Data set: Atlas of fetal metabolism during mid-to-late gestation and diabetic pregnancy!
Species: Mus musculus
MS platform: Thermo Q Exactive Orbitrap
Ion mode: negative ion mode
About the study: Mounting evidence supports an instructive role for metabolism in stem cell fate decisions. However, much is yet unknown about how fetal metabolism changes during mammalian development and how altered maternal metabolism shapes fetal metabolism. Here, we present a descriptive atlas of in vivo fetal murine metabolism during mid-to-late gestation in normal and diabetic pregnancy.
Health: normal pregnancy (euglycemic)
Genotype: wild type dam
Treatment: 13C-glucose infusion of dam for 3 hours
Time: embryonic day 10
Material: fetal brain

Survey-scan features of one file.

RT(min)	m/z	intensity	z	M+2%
6.78	348.0864	4.5e4	-	-
6.78	421.9289	4.2e4	-	-
6.78	270.7976	4.2e4	-	-
6.78	211.0826	3.7e4	-	-
6.78	110.9246	3.5e4	-	-
6.84	146.8653	2.7e5	-	-
6.84	258.9204	2.1e5	-	-
6.84	347.1021	2.1e5	-	-
6.84	96.9208	2.0e5	-	-
6.84	132.0652	1.8e5	-	-
6.84	96.9713	1.6e5	-	-
6.84	276.9310	1.5e5	-	-
6.84	205.0742	1.4e5	-	-
6.84	150.8852	1.4e5	-	-
6.84	256.1127	1.0e5	-	-
6.84	110.8975	9.8e4	-	-
6.84	108.9005	9.6e4	-	-
6.84	148.8624	8.4e4	-	-
6.84	572.0785	8.3e4	-	-
6.84	315.9038	6.3e4	-	-
6.84	434.8916	5.8e4	-	-
6.84	96.9626	5.6e4	-	-
6.84	268.8006	5.3e4	-	-
6.84	380.9046	5.2e4	-	-
6.84	257.9240	5.0e4	-	-
6.84	204.8245	4.5e4	-	-
6.84	308.0090	3.8e4	-	-
6.89	118.0632	2.4e5	-	-
6.89	196.0638	2.3e5	-	-
6.89	254.9379	2.3e5	-	-
6.89	250.0926	2.2e5	-	-
6.89	218.9398	2.2e5	-	-
6.89	70.9447	2.2e5	-	-
6.89	346.8902	1.8e5	-	-
6.89	96.9652	1.7e5	-	-
6.89	234.9302	1.6e5	-	-
6.89	251.9445	1.6e5	-	-
6.89	220.9368	1.6e5	-	-
6.89	286.1233	1.6e5	-	-
6.89	253.9410	1.4e5	-	-
6.89	136.8902	1.2e5	-	-
6.89	98.9910	1.1e5	-	-
6.89	96.9815	1.1e5	-	-
6.89	118.0337	1.1e5	-	-
6.89	74.9387	1.1e5	-	-
6.89	286.0694	1.0e5	-	-
6.89	197.9568	9.7e4	-	-
6.89	253.1026	8.6e4	-	-
6.89	194.9049	7.9e4	-	-
6.89	174.9630	7.5e4	-	-
6.89	100.9696	7.2e4	-	-
6.89	236.9272	6.7e4	-	-
6.89	348.8873	6.4e4	-	-
6.89	132.9449	5.3e4	-	-
6.89	292.0889	5.3e4	-	-
6.89	207.0711	4.7e4	-	-
6.89	252.0991	4.7e4	-	-
6.89	275.9345	4.3e4	-	-
6.89	250.0594	3.8e4	-	-
6.89	199.9528	3.8e4	-	-
6.89	289.0791	3.7e4	-	-
6.89	283.1132	3.5e4	-	-
6.94	195.0094	2.7e5	-	-
6.94	229.0821	2.2e5	-	-
6.94	211.9726	2.1e5	-	-
6.94	139.9832	2.1e5	-	-
6.94	326.0640	1.8e5	-	-
6.94	418.1112	1.8e5	1	-
6.94	247.0397	1.7e5	-	-
6.94	242.0332	1.7e5	-	-
6.94	176.0553	1.7e5	-	-
6.94	114.0295	1.6e5	-	-
6.94	213.9699	1.5e5	-	-
6.94	162.8412	1.5e5	-	-
6.94	321.0485	1.5e5	-	-
6.94	98.9391	1.4e5	-	-
6.94	189.0869	1.4e5	-	-
6.94	344.0745	1.3e5	-	-
6.94	214.0477	1.3e5	-	-
6.94	188.0917	1.3e5	-	-
6.94	164.8348	1.2e5	-	-
6.94	164.8383	1.2e5	-	-
6.94	98.9543	1.1e5	-	-
6.94	178.0054	1.1e5	-	-
6.94	119.0466	1.1e5	-	-
6.94	165.8360	1.1e5	-	-
6.94	290.0878	1.0e5	-	-
6.94	358.1247	1.0e5	-	-
6.94	163.8389	9.8e4	-	-
6.94	191.0661	9.5e4	-	-
6.94	311.1078	9.4e4	-	-
6.94	318.0114	8.9e4	-	-
6.94	247.0496	8.8e4	-	-
6.94	251.0958	8.1e4	-	-
6.94	300.0012	8.1e4	-	-
6.94	200.8051	7.2e4	-	-
6.94	256.0491	7.2e4	-	-
6.94	160.0602	6.9e4	-	-
6.94	171.0763	6.4e4	-	-
6.94	187.0964	6.1e4	-	-
6.94	250.0496	6.1e4	-	-
6.94	227.9505	5.9e4	-	-
6.94	328.0610	5.8e4	-	-
6.94	229.9473	5.4e4	-	-
6.94	88.0026	5.3e4	-	-
6.94	331.0708	5.1e4	-	-
6.94	287.0726	5.1e4	-	-
6.94	198.8076	4.9e4	-	-
6.94	346.0715	4.3e4	-	-
6.94	650.1371	3.8e4	-	-
6.94	132.0288	3.1e4	-	-
6.94	208.8998	2.8e4	-	-
6.99	330.0758	2.6e5	-	-
6.99	117.0179	2.6e5	-	-
6.99	87.0073	2.3e5	-	-
6.99	96.9568	2.1e5	-	-
6.99	244.0222	2.0e5	-	-
6.99	220.0483	1.9e5	-	-
6.99	377.0012	1.8e5	-	-
6.99	273.1006	1.5e5	-	-
6.99	102.0182	1.5e5	-	-
6.99	118.0849	1.3e5	-	-
6.99	146.0444	1.1e5	-	-
6.99	327.0860	1.1e5	-	-
6.99	231.0447	1.1e5	-	-
6.99	409.9855	1.0e5	-	-
6.99	239.0766	9.3e4	-	-
6.99	238.9600	8.9e4	-	-
6.99	147.0397	8.5e4	-	-
6.99	407.9884	7.7e4	-	-
6.99	166.0264	7.6e4	-	-
6.99	236.9623	7.6e4	-	-
6.99	179.0338	7.5e4	-	-
6.99	246.0194	7.1e4	-	-
6.99	281.0735	6.3e4	-	-
6.99	343.0499	6.1e4	-	-
6.99	96.9727	6.0e4	-	-
6.99	360.0864	5.6e4	-	-
6.99	283.0292	5.5e4	-	-
6.99	376.0654	5.4e4	-	-
6.99	192.0502	5.2e4	-	-
6.99	271.0697	5.0e4	-	-
6.99	242.1027	4.9e4	-	-
6.99	158.0810	4.1e4	-	-
6.99	157.0605	3.2e4	-	-
6.99	135.0437	2.9e4	-	-
6.99	108.9361	2.8e4	-	-
6.99	137.0230	2.7e4	-	-
7.04	350.0300	2.4e5	-	-
7.04	219.0358	2.0e5	-	-
7.04	260.9797	1.8e5	-	-
7.04	189.0757	1.6e5	-	-
7.04	352.0269	1.6e5	-	-
7.04	220.0390	1.4e5	-	-
7.04	177.0393	1.2e5	-	-
7.04	161.0078	1.2e5	-	-
7.04	322.0941	1.1e5	-	-
7.04	201.0701	1.0e5	-	-
7.04	206.0296	9.5e4	-	-
7.04	265.0017	8.5e4	-	-
7.04	319.0037	8.2e4	-	-
7.04	503.1587	7.9e4	-	-
7.04	417.1783	6.4e4	-	-
7.04	347.0742	6.1e4	-	-
7.04	222.0456	6.1e4	-	-
7.04	96.9824	4.9e4	-	-
7.04	74.9605	3.3e4	-	-
7.04	207.0287	3.3e4	-	-
7.04	216.0867	2.9e4	-	-
7.10	195.0780	2.1e5	-	-
7.10	258.9819	1.9e5	-	-
7.10	132.8665	1.9e5	-	-
7.10	391.1085	1.8e5	-	-
7.10	549.1736	1.8e5	-	-
7.10	159.0649	1.6e5	-	-
7.10	195.0574	1.3e5	-	-
7.10	134.8636	1.3e5	-	-
7.10	395.0117	1.2e5	-	-
7.10	399.0941	1.2e5	-	-
7.10	71.0124	1.1e5	-	-
7.10	270.9454	1.0e5	-	-
7.10	266.9999	7.6e4	-	-
7.10	168.8350	6.4e4	-	-
7.10	167.8354	4.6e4	-	-
7.10	245.0772	4.3e4	-	-
7.10	203.0917	3.9e4	-	-
7.10	78.9573	3.8e4	-	-
7.10	375.1137	3.8e4	-	-
7.10	245.0063	3.5e4	-	-
7.10	226.9048	3.0e4	-	-
7.10	215.0655	2.9e4	-	-
7.15	195.1237	1.8e5	-	-
7.15	103.9975	1.5e5	-	-
7.15	166.0377	1.4e5	-	-
7.15	96.9944	1.4e5	-	-
7.15	231.0979	1.1e5	-	-
7.15	205.0704	9.5e4	-	-
7.15	272.9434	8.4e4	-	-
7.15	383.0989	6.1e4	-	-
7.15	143.0336	5.4e4	-	-
